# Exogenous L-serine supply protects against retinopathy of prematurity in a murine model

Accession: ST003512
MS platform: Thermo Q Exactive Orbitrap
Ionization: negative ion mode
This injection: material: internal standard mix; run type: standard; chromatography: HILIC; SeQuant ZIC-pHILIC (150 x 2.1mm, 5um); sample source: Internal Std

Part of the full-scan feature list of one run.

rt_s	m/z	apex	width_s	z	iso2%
103	235.073	1.8e4	12	-	-
103	166.097	1.7e4	57	-	-
103	217.091	1.7e4	59	-	-
103	281.115	1.7e4	25	-	-
103	227.093	1.6e4	17	-	-
103	132.028	1.6e4	162	-	-
103	91.013	1.5e4	58	-	-
103	265.120	1.3e4	20	-	-
103	162.049	1.3e4	14	-	-
103	97.051	1.2e4	9	-	-
103	150.996	1.0e4	12	-	-
104	128.966	2.8e4	112	-	-
104	147.074	1.9e4	146	-	-
104	905.879	1.1e4	15	-	-
104	76.957	1.0e4	48	-	-
105	135.944	1.7e4	33	-	-
105	125.045	1.1e4	14	-	-
107	174.085	1.9e4	110	-	-
107	155.045	1.7e4	16	-	-
107	158.058	1.4e4	25	-	-
107	682.941	1.2e4	9	-	-
107	462.192	1.1e4	8	-	-
107	92.040	9.6e3	13	-	-
108	154.061	3.3e4	178	-	-
108	173.057	2.9e4	13	-	-
108	234.099	2.5e4	17	-	-
108	271.094	2.2e4	34	-	-
108	244.119	2.1e4	154	-	-
108	144.019	2.0e4	81	-	-
108	78.364	1.9e4	11	-	-
108	73.028	1.8e4	19	-	-
108	88.467	1.7e4	11	-	-
108	267.232	1.7e4	30	-	-
108	153.077	1.7e4	28	-	-
108	573.862	1.6e4	5	-	-
108	257.078	1.1e4	8	-	-
108	279.597	1.1e4	14	-	-
108	156.040	1.0e4	24	-	-
108	226.474	1.0e4	17	-	-
108	215.076	9.8e3	12	-	-
109	258.110	1.5e4	72	-	-
109	157.274	9.8e3	9	-	-
111	121.003	1.5e4	33	-	-
112	110.023	2.4e4	97	-	-
112	216.052	1.5e4	25	-	-
112	826.363	1.5e4	8	-	-
112	112.014	1.3e4	16	-	-
112	109.003	1.2e4	15	-	-
112	145.039	1.2e4	28	-	-
112	256.960	1.0e4	19	-	-
113	119.039	1.2e4	30	-	-
114	95.060	4.1e4	183	-	-
114	121.059	4.1e4	77	-	-
114	119.043	3.5e4	135	-	-
114	179.092	3.4e4	182	-	-
114	174.041	3.3e4	104	-	-
114	119.048	2.8e4	106	-	-
114	268.094	2.4e4	43	-	-
114	109.019	2.2e4	67	-	-
114	203.076	2.1e4	48	-	-
114	195.087	1.8e4	107	-	-
114	212.068	1.3e4	11	-	-
114	131.008	1.0e4	51	-	-
116	217.072	2.9e4	64	-	-
116	214.092	2.7e4	64	-	-
116	96.032	2.5e4	131	-	-
116	253.120	2.3e4	30	-	-
116	111.038	2.2e4	30	-	-
116	93.019	2.0e4	47	-	-
116	258.920	1.7e4	36	-	-
116	108.046	1.6e4	36	-	-
116	100.655	1.6e4	113	-	-
116	207.011	1.5e4	25	-	-
116	78.334	1.5e4	37	-	-
116	209.057	1.4e4	15	-	-
116	323.168	1.3e4	20	-	-
116	183.030	1.0e4	8	-	-
116	176.928	9.8e3	17	-	-
116	335.901	9.5e3	9	-	-
117	94.963	3.3e4	16	-	-
117	83.010	2.4e4	9	-	-
117	85.039	2.0e4	73	-	-
117	109.019	1.5e4	9	-	-
118	257.115	4.3e4	110	-	-
118	195.066	4.1e4	24	-	-
118	186.066	3.1e4	30	-	-
118	267.099	3.0e4	44	-	-
118	151.069	2.9e4	153	-	-
118	190.061	2.7e4	89	-	-
118	129.044	2.7e4	15	-	-
118	203.067	2.7e4	12	-	-
118	230.067	2.1e4	98	-	-
118	156.030	1.9e4	34	-	-
118	103.029	1.9e4	154	-	-
118	258.099	1.9e4	24	-	-
118	294.110	1.9e4	57	-	-
118	125.898	1.8e4	46	-	-
118	238.072	1.7e4	20	-	-
118	257.239	1.7e4	22	-	-
118	185.065	1.7e4	20	-	-
118	235.073	1.6e4	7	-	-
118	293.126	1.6e4	17	-	-
118	117.027	1.5e4	15	-	-
118	209.082	1.5e4	20	-	-
118	284.126	1.5e4	46	-	-
118	256.119	1.4e4	51	-	-
118	254.079	1.4e4	21	-	-
118	82.048	1.4e4	24	-	-
118	273.110	1.2e4	25	-	-
118	186.085	1.2e4	15	-	-
118	165.066	1.2e4	9	-	-
118	313.174	9.3e3	17	-	-
120	197.057	3.8e4	167	-	-
120	139.061	3.3e4	70	-	-
120	280.131	1.5e4	25	-	-
120	194.092	1.2e4	11	-	-
121	168.040	9.7e3	21	-	-
122	144.043	2.9e4	147	-	-
122	159.049	1.2e4	7	-	-
124	215.067	3.4e4	157	-	-
124	185.046	3.3e4	118	-	-
124	109.051	2.7e4	17	-	-
124	190.080	2.5e4	42	-	-
124	78.365	2.2e4	39	-	-
124	97.003	1.9e4	10	-	-
124	231.088	1.8e4	44	-	-
124	353.864	1.5e4	45	-	-
124	462.191	1.4e4	178	-	-
124	201.096	1.3e4	15	-	-
124	229.108	1.1e4	9	-	-
124	100.984	1.0e4	26	-	-
124	283.130	1.0e4	13	-	-
125	67.029	4.2e4	32	-	-
125	219.088	2.8e4	17	-	-
125	253.083	2.5e4	70	-	-
125	83.043	1.7e4	36	-	-
125	134.008	1.6e4	76	-	-
125	211.098	1.5e4	17	-	-
125	291.110	1.5e4	18	-	-
125	280.094	1.2e4	15	-	-
125	109.003	1.1e4	9	-	-
125	106.028	9.8e3	13	-	-
126	250.084	2.1e4	175	-	-
126	137.026	1.5e4	14	-	-
128	171.138	1.4e4	26	-	-
129	193.108	1.1e4	13	-	-
130	74.024	1.8e4	72	-	-
130	145.014	1.6e4	64	-	-
130	826.363	1.3e4	8	-	-
132	160.070	3.5e4	162	-	-
132	134.047	9.0e3	10	-	-
133	269.115	3.3e4	59	-	-
133	238.084	3.0e4	118	-	-
133	256.094	2.0e4	51	-	-
133	227.093	1.9e4	16	-	-
133	91.045	1.9e4	112	-	-
133	109.060	1.8e4	14	-	-
133	110.071	1.6e4	39	-	-
133	232.119	1.5e4	39	-	-
133	129.032	1.4e4	28	-	-
133	276.099	1.3e4	49	-	-
133	203.104	1.1e4	22	-	-
133	141.029	1.1e4	7	-	-
133	78.366	1.0e4	10	-	-
134	212.834	1.4e4	9	-	-
134	176.928	1.3e4	12	-	-
137	94.962	3.7e4	45	-	-
137	107.060	1.6e4	32	-	-
137	256.960	1.5e4	12	-	-
137	233.103	1.2e4	26	-	-
138	125.899	2.1e4	48	-	-
138	178.982	1.6e4	81	-	-
138	88.467	1.5e4	24	-	-
139	130.027	1.2e4	9	-	-
141	172.050	4.1e4	41	-	-
141	264.099	3.1e4	77	-	-
141	249.088	2.8e4	32	-	-
141	208.062	2.4e4	43	-	-
141	238.072	2.3e4	12	-	-
141	235.073	1.9e4	37	-	-
141	84.462	1.8e4	9	-	-
141	145.039	1.8e4	14	-	-
141	211.061	1.6e4	26	-	-
141	165.065	1.5e4	10	-	-
141	162.049	1.5e4	38	-	-
141	209.057	1.5e4	22	-	-
141	213.096	1.5e4	33	-	-
141	148.087	1.5e4	36	-	-
141	283.130	1.4e4	9	-	-
141	175.071	1.4e4	20	-	-
141	185.065	1.3e4	18	-	-
141	132.032	1.2e4	12	-	-
141	905.892	1.1e4	22	-	-
141	187.169	1.0e4	16	-	-
142	228.099	1.9e4	125	-	-
142	184.070	1.5e4	22	-	-
142	194.067	1.5e4	13	-	-
142	73.028	1.5e4	31	-	-
142	183.030	1.4e4	17	-	-
142	291.110	1.3e4	9	-	-
142	265.120	1.3e4	18	-	-
142	103.039	1.3e4	8	-	-
142	192.051	1.2e4	8	-	-
142	231.088	1.2e4	14	-	-
142	255.158	1.1e4	22	-	-
143	257.239	1.6e4	17	-	-
143	226.092	1.5e4	68	-	-
143	120.032	1.5e4	62	-	-
143	201.096	1.4e4	12	-	-
143	247.094	9.0e3	10	-	-
145	226.083	3.1e4	186	-	-
145	131.060	2.7e4	66	-	-
145	111.038	1.8e4	46	-	-
145	279.110	1.6e4	62	-	-
145	293.126	1.6e4	13	-	-
145	245.078	1.5e4	93	-	-
145	93.019	1.5e4	32	-	-
145	145.014	1.3e4	9	-	-
145	629.095	1.0e4	22	-	-
146	149.071	2.7e4	157	-	-
146	216.051	1.3e4	20	-	-
146	290.115	1.0e4	9	-	-
147	238.109	1.3e4	22	-	-
147	242.079	1.3e4	34	-	-
147	205.091	1.2e4	7	-	-
149	258.110	1.8e4	19	-	-
149	183.010	1.6e4	12	-	-
149	284.126	1.5e4	20	-	-
149	130.027	1.4e4	9	-	-
149	109.019	1.4e4	10	-	-
149	162.053	1.3e4	25	-	-
149	158.058	1.2e4	25	-	-
150	178.072	3.9e4	158	-	-
150	227.093	2.6e4	16	-	-
150	246.099	2.2e4	22	-	-
150	121.028	1.8e4	30	-	-
150	139.006	1.7e4	73	-	-
150	150.996	1.6e4	43	-	-
150	132.083	1.5e4	70	-	-
150	221.103	1.5e4	25	-	-
150	323.168	1.5e4	39	-	-
150	280.131	1.4e4	56	-	-
150	175.080	1.1e4	8	-	-
150	78.334	1.1e4	24	-	-
150	309.121	9.4e3	9	-	-
151	135.944	1.5e4	26	-	-
151	109.003	1.2e4	32	-	-
153	267.232	1.7e4	34	-	-
153	88.467	1.7e4	25	-	-
153	69.900	1.5e4	81	-	-
153	256.960	1.3e4	23	-	-
155	180.040	2.0e4	23	-	-
155	109.060	1.6e4	29	-	-
155	153.029	1.4e4	72	-	-
155	573.842	1.4e4	7	-	-
155	168.040	1.2e4	9	-	-
155	188.045	1.1e4	13	-	-
155	279.599	1.0e4	14	-	-
156	125.054	1.5e4	78	-	-
156	192.051	1.2e4	18	-	-
156	186.085	1.1e4	20	-	-
159	94.962	3.4e4	36	-	-
159	83.010	2.1e4	26	-	-
159	78.365	1.8e4	35	-	-
159	159.049	1.3e4	9	-	-
159	202.080	1.1e4	14	-	-
161	126.066	1.6e4	61	-	-
161	120.032	1.5e4	23	-	-
162	131.008	8.8e3	10	-	-
163	129.044	3.0e4	18	-	-
163	87.044	1.5e4	70	-	-
163	242.079	1.3e4	15	-	-
165	94.996	3.6e4	27	-	-
165	84.463	2.0e4	19	-	-
165	296.126	1.7e4	40	-	-
165	162.041	1.6e4	18	-	-
165	198.041	1.3e4	22	-	-
165	156.030	1.3e4	20	-	-
165	91.045	1.3e4	33	-	-
165	255.306	1.1e4	43	-	-
165	283.350	9.6e3	11	-	-
165	145.082	9.5e3	29	-	-
166	251.104	4.2e4	42	-	-
166	213.077	3.8e4	92	-	-
166	266.115	3.2e4	106	-	-
166	173.065	2.6e4	11	-	-
166	278.115	2.4e4	97	-	-
166	254.104	2.2e4	20	-	-
166	239.068	2.1e4	32	-	-
166	293.179	1.9e4	8	-	-
166	165.040	1.9e4	16	-	-
166	280.094	1.9e4	33	-	-
166	281.115	1.8e4	13	-	-
166	217.091	1.7e4	43	-	-
166	284.126	1.6e4	14	-	-
166	258.099	1.6e4	7	-	-
166	276.099	1.6e4	45	-	-
166	110.071	1.6e4	19	-	-
166	231.088	1.6e4	11	-	-
166	216.052	1.4e4	20	-	-
166	124.014	1.2e4	16	-	-
166	88.466	1.2e4	13	-	-
166	146.048	1.2e4	19	-	-
166	905.888	9.4e3	11	-	-
168	181.072	2.4e4	14	-	-
168	353.199	2.3e4	8	-	-
168	125.899	2.1e4	30	-	-
168	311.295	1.9e4	77	-	-
168	299.148	1.6e4	47	-	-
168	221.030	1.4e4	50	-	-
168	471.118	1.1e4	9	-	-
168	183.010	1.0e4	8	-	-
169	278.179	3.6e4	10	-	-
169	309.152	1.7e4	20	-	-
169	127.896	1.4e4	15	-	-
169	184.070	1.3e4	23	-	-
169	129.032	9.3e3	13	-	-
170	194.867	3.7e4	23	-	-
170	204.934	1.3e4	20	-	-
171	196.866	4.2e4	19	-	-
171	156.939	2.8e4	43	-	-
173	215.969	4.2e4	9	-	-
173	130.930	3.6e4	24	-	-
173	297.243	3.3e4	12	-	-
173	194.972	2.8e4	41	-	-
173	269.130	2.2e4	7	-	-
173	235.974	1.9e4	28	-	-
173	248.958	1.8e4	13	-	-
173	217.966	1.7e4	6	-	-
173	233.984	1.7e4	45	-	-
173	144.047	1.6e4	11	-	-
173	85.003	1.4e4	14	-	-
175	277.001	3.4e4	17	-	-
175	449.149	2.7e4	8	-	-
175	447.134	2.1e4	8	-	-
175	84.462	2.1e4	81	-	-
175	132.928	1.7e4	11	-	-
175	204.052	1.4e4	17	-	-
176	163.112	3.2e4	8	-	-
176	208.926	3.1e4	12	-	-
176	271.227	3.1e4	9	-	-
176	356.171	2.5e4	8	-	-
176	134.863	2.5e4	17	-	-
176	225.185	2.0e4	12	-	-
176	96.934	1.9e4	12	-	-
178	249.149	2.9e4	17	-	-
178	99.001	2.3e4	13	-	-
178	121.989	2.0e4	8	-	-
178	221.799	1.7e4	16	-	-
178	150.996	1.6e4	39	-	-
178	139.069	1.2e4	38	-	-
178	279.110	1.1e4	14	-	-
180	467.140	4.2e4	10	-	-
180	207.138	2.8e4	9	-	-
180	295.154	2.7e4	8	-	-
180	257.239	2.1e4	44	-	-
180	190.080	1.9e4	27	-	-
180	223.797	1.6e4	19	-	-
180	132.031	1.5e4	52	-	-
180	88.467	1.4e4	55	-	-
181	225.123	3.7e4	7	-	-
181	220.083	3.4e4	24	-	-
181	199.089	2.0e4	9	-	-
181	73.028	1.7e4	27	-	-
181	150.049	1.2e4	21	-	-
181	135.944	1.0e4	13	-	-
182	271.954	3.7e4	8	-	-
182	246.934	2.0e4	5	-	-
182	109.051	2.0e4	15	-	-
182	138.018	2.0e4	10	-	-
182	188.065	1.4e4	26	-	-
183	93.028	2.5e4	96	-	-
183	84.462	2.1e4	16	-	-
183	209.057	1.6e4	28	-	-
183	299.148	1.6e4	110	-	-
183	202.109	1.4e4	24	-	-
183	148.087	1.3e4	22	-	-
183	185.065	1.1e4	18	-	-
185	349.981	3.3e4	9	-	-
185	192.081	2.9e4	9	-	-
185	116.053	2.1e4	5	-	-
185	203.076	1.6e4	34	-	-
185	311.295	1.4e4	22	-	-
185	121.003	1.2e4	17	-	-
185	125.054	1.1e4	24	-	-
185	78.334	1.0e4	19	-	-
186	351.979	3.3e4	8	-	-
186	263.047	1.4e4	7	-	-
186	91.045	1.3e4	27	-	-
186	186.085	1.2e4	18	-	-
186	629.089	1.0e4	22	-	-
188	162.030	2.4e4	25	-	-
188	153.029	1.9e4	14	-	-
188	110.071	1.8e4	13	-	-
188	256.094	1.8e4	21	-	-
188	97.003	1.6e4	9	-	-
188	82.048	1.5e4	13	-	-
188	85.040	1.4e4	22	-	-
188	93.019	1.2e4	21	-	-
189	163.069	1.7e4	126	-	-
